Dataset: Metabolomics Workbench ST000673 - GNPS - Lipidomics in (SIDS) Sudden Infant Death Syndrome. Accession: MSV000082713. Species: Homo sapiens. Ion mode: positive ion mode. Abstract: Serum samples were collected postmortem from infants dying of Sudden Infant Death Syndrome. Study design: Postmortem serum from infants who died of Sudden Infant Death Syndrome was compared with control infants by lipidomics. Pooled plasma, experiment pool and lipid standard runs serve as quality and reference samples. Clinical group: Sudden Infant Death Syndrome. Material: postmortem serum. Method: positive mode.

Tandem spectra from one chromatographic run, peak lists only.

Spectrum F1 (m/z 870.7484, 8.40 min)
59.063|117
184.074|722
185.073|207
670.588|169
670.620|186
687.561|235
751.571|156
782.564|124
783.562|89
783.581|248
785.601|118
794.688|256
797.625|143
809.639|120
810.581|138
810.652|700
811.556|577
812.612|999
812.670|147
814.643|404
823.664|97
852.707|290

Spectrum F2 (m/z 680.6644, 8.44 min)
59.064|168
264.269|12
381.299|27
383.313|45
407.313|28
435.346|14
439.374|7
463.380|31
491.403|12
495.265|18
519.436|16
547.470|11
551.319|20
551.347|7
575.499|28
586.589|7
604.600|39
607.386|32
622.610|14
662.642|9
663.450|115
680.663|999

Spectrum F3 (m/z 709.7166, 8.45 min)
59.063|8
88.114|235
264.268|56
586.588|11
604.597|180
622.608|87
630.637|11
632.615|23
632.639|12
650.629|25
709.708|999

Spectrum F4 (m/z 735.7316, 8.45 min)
88.113|276
184.073|33
185.074|9
264.268|47
600.606|9
612.606|27
630.610|286
636.621|11
648.630|106
735.728|999

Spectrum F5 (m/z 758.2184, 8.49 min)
147.065|16
184.072|45
207.032|14
221.084|35
267.000|8
281.051|170
295.101|10
326.965|13
341.018|77
355.071|58
369.120|7
415.033|60
429.087|88
475.005|5
503.104|146
758.217|999

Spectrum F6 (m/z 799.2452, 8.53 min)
59.064|72
184.073|732
185.075|38
391.272|78
392.304|104
722.456|71
758.564|163
759.581|51
759.601|43
759.622|54
760.585|259
760.616|69
778.587|33
780.533|73
781.536|81
781.607|55
781.633|55
782.571|487
783.557|33
784.551|44
788.610|33
799.246|999

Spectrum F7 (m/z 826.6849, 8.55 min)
184.073|372
264.268|48
646.645|119
654.612|112
778.602|281
808.693|268
815.694|999
816.697|93

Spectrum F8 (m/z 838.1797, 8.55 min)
654.611|730
655.617|467
778.604|999
779.607|970
838.181|201

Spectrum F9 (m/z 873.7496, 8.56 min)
184.072|156
786.596|35
815.694|999
873.741|180

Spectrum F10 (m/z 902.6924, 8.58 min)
184.072|123
293.211|6
575.501|11
605.471|8
629.472|16
815.695|148
843.608|6
902.691|999

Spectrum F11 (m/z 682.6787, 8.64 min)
59.064|101
264.269|121
265.271|103
369.353|70
370.361|53
411.340|59
439.362|42
439.379|74
465.391|233
466.401|71
493.433|100
495.417|49
552.328|43
601.599|54
606.623|54
609.379|63
619.614|585
620.629|36
637.622|36
637.647|97
665.456|191
682.677|999

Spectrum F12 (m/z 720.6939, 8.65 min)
59.064|64
88.114|10
184.072|131
264.275|10
317.211|27
335.222|19
369.353|110
579.534|311
605.534|21
605.558|13
617.183|11
619.622|59
644.622|25
661.529|19
685.682|14
702.682|10
703.568|47
720.693|999

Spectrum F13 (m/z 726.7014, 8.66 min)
59.064|111
88.077|39
88.113|999
165.091|40
369.352|71
467.407|130
495.443|70
543.497|54
667.484|45
709.601|38
709.621|44

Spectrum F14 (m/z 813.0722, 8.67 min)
125.000|30
184.073|999
627.558|35
654.612|64
671.640|43
750.575|131
751.562|84
778.565|39
778.599|47
786.588|39
787.600|102
787.661|156
794.684|31
795.666|63
808.609|58
809.626|50
809.658|99
809.689|40
810.563|71
810.605|32
810.644|40

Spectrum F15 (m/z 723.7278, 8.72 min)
59.064|471
74.098|25
88.113|182
217.184|28
264.272|30
355.194|35
369.351|373
370.350|316
600.597|47
606.623|47
608.562|32
618.619|158
624.615|45
624.646|57
636.527|36
636.589|42
650.670|55
664.651|128
688.545|25
688.573|50
706.510|64
723.726|999

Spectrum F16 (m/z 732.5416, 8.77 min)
184.071|127
189.164|33
207.173|40
285.241|93
337.272|64
339.288|42
411.342|125
435.344|101
487.377|100
489.391|529
491.406|999
493.422|44
515.411|41
517.420|188
519.437|67
545.450|499
547.327|43
547.476|33
599.506|33
697.566|110
715.584|106
732.540|576

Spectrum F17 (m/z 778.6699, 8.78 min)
88.114|157
184.073|13
193.015|10
221.046|33
237.042|7
461.293|10
473.326|53
489.324|7
491.339|11
519.437|33
547.468|14
637.553|7
654.616|8
713.570|6
725.595|12
725.624|10
731.574|7
743.616|183
760.637|7
760.743|8
761.625|36
778.672|999

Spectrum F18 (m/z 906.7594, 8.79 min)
184.072|496
185.076|61
277.214|91
435.353|70
467.365|138
491.364|89
507.403|137
575.505|55
577.517|930
589.476|722
605.491|76
615.494|918
747.605|550
789.556|65
819.708|146
824.658|100
837.664|130
838.669|74
853.731|228
871.736|999
889.723|100
889.752|89

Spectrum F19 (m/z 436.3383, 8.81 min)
71.088|25
88.110|47
88.118|69
102.131|30
113.131|32
127.085|45
149.022|503
167.034|79
225.178|60
226.151|30
249.165|31
261.147|64
275.157|50
279.145|28
279.164|50
349.186|87
391.279|525
419.316|735
436.340|999

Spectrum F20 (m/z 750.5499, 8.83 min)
59.064|72
88.113|53
101.108|11
264.266|53
265.274|27
361.272|10
615.616|14
617.186|23
632.627|70
633.634|303
650.653|26
651.646|117
750.551|999

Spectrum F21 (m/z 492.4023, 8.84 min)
60.084|52
102.129|999
149.017|52
251.046|61
307.113|134
363.167|232
419.235|135
475.297|236
475.316|36
492.402|531

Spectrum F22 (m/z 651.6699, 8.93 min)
264.268|265
265.272|193
282.279|35
615.623|115
633.635|999

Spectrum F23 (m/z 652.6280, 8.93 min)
264.268|108
265.272|155
266.275|62
616.630|79
634.639|999

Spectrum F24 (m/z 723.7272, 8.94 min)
59.064|19
74.099|95
88.114|31
113.098|16
264.268|88
282.283|15
338.263|13
369.344|23
370.353|22
424.361|14
426.367|13
614.615|12
632.631|384
650.642|147
688.600|14
706.495|12
723.727|999

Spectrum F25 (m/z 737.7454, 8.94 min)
59.064|28
88.114|291
264.268|34
440.375|9
441.383|14
519.429|11
520.430|20
579.533|18
614.614|17
632.631|173
650.639|73
702.576|34
720.603|10
737.743|999

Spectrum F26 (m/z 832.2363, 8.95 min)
184.073|42
207.031|8
221.084|34
266.998|12
281.050|62
295.108|8
341.017|26
355.068|219
400.985|9
415.033|21
429.087|35
503.104|44
575.501|14
577.125|21
600.494|7
649.519|7
773.500|9
815.681|8
832.236|999

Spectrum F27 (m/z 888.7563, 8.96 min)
261.221|30
571.467|39
573.484|111
575.499|94
597.486|128
599.499|65
787.599|51
801.674|58
815.687|35
835.717|46
853.724|999
888.754|557

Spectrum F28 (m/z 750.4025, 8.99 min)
88.113|66
432.350|40
617.176|91
709.376|999
750.398|153

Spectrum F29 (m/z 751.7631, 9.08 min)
59.064|370
88.113|325
264.268|62
628.643|41
634.647|53
646.642|245
652.657|111
664.652|109
716.605|18
751.755|999

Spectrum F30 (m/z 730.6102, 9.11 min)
88.114|33
161.130|34
184.075|55
285.262|45
327.225|53
369.351|999
695.574|264
715.580|43
730.601|705
